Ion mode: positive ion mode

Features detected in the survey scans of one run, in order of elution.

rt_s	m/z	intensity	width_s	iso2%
904	541.212	3.3e1	6	-
904	498.505	2.1e1	6	-
904	117.964	2.1e1	11	-
904	574.538	2.0e1	10	-
904	282.917	1.6e1	4	-
904	558.522	1.5e1	3	-
904	451.790	1.3e1	3	-
904	533.491	1.2e1	4	-
904	539.535	1.1e1	5	-
904	576.546	2.5e1	8	-
904	604.573	2.2e1	8	-
904	492.457	1.6e1	3	-
904	544.484	1.2e1	6	-
904	182.191	9.1e0	3	-
905	660.657	2.1e1	5	-
905	302.981	1.6e1	4	-
905	735.493	1.4e1	3	-
905	207.016	1.2e1	4	-
905	522.500	2.9e1	10	-
905	158.965	2.6e1	7	-
905	506.474	2.4e1	5	-
905	588.552	2.4e1	7	-
905	167.988	2.3e1	15	-
905	113.519	2.1e1	7	-
906	524.515	3.0e1	12	-
906	188.980	1.7e1	3	-
906	541.565	1.3e1	4	-
906	284.913	5.0e1	16	-
906	496.482	3.4e1	9	-
906	603.407	3.2e1	7	-
906	534.510	2.8e1	4	-
906	167.992	1.8e1	7	-
906	543.216	1.6e1	8	-
906	535.500	1.4e1	4	-
906	659.636	1.3e1	6	-
906	289.891	1.1e1	4	-
906	623.614	1.1e1	5	-
907	241.887	4.8e1	12	-
907	536.524	3.7e1	7	-
907	140.960	2.7e1	8	-
907	598.459	2.6e1	5	-
907	604.582	2.1e1	5	-
907	178.997	1.5e1	4	-
907	495.478	1.1e1	4	-
907	250.863	1.0e1	6	-
907	540.550	2.8e1	4	-
907	565.564	1.8e1	13	-
907	572.520	1.8e1	4	-
907	586.533	1.8e1	6	-
907	526.529	1.5e1	3	-
907	593.590	1.4e1	10	-
907	684.641	1.0e1	3	-
908	580.580	3.5e1	10	-
908	154.980	2.8e1	4	-
908	621.614	2.3e1	4	-
908	124.967	1.8e1	11	-
908	498.500	1.7e1	7	-
908	282.911	1.5e1	6	-
908	551.533	1.4e1	5	-
908	558.486	1.4e1	3	-
908	110.520	1.3e1	5	-
908	559.386	4.1e1	8	-
908	618.612	2.9e1	7	-
908	520.488	2.8e1	14	-
908	638.669	2.0e1	5	-
908	338.341	1.8e1	3	-
908	518.473	1.8e1	16	-
909	101.011	3.9e1	22	-
909	609.625	1.8e1	4	-
909	544.490	1.6e1	6	-
909	552.553	3.3e1	11	-
909	554.437	3.2e1	9	-
909	568.585	2.4e1	14	-
909	101.968	2.1e1	4	-
909	581.576	1.6e1	4	-
909	516.355	1.5e1	4	-
909	103.957	1.5e1	6	-
909	600.548	1.4e1	4	-
909	492.453	1.4e1	4	-
909	656.629	1.3e1	7	-
910	100.961	2.6e1	5	-
910	588.546	2.5e1	6	-
910	546.507	2.3e1	7	-
910	676.678	1.8e1	5	-
910	605.595	1.6e1	4	-
910	102.507	1.6e1	13	-
910	666.674	1.3e1	3	-
910	449.266	1.0e1	6	-
910	142.991	4.7e1	10	-
910	114.016	3.1e1	19	-
910	512.517	2.6e1	15	-
910	137.967	2.2e1	15	-
910	672.646	1.5e1	4	-
910	497.500	1.3e1	7	-
910	147.955	1.2e1	4	-
911	313.272	4.9e1	4	-
911	508.493	2.6e1	17	-
911	163.994	2.6e1	8	-
911	156.994	2.5e1	20	-
911	244.891	1.7e1	3	-
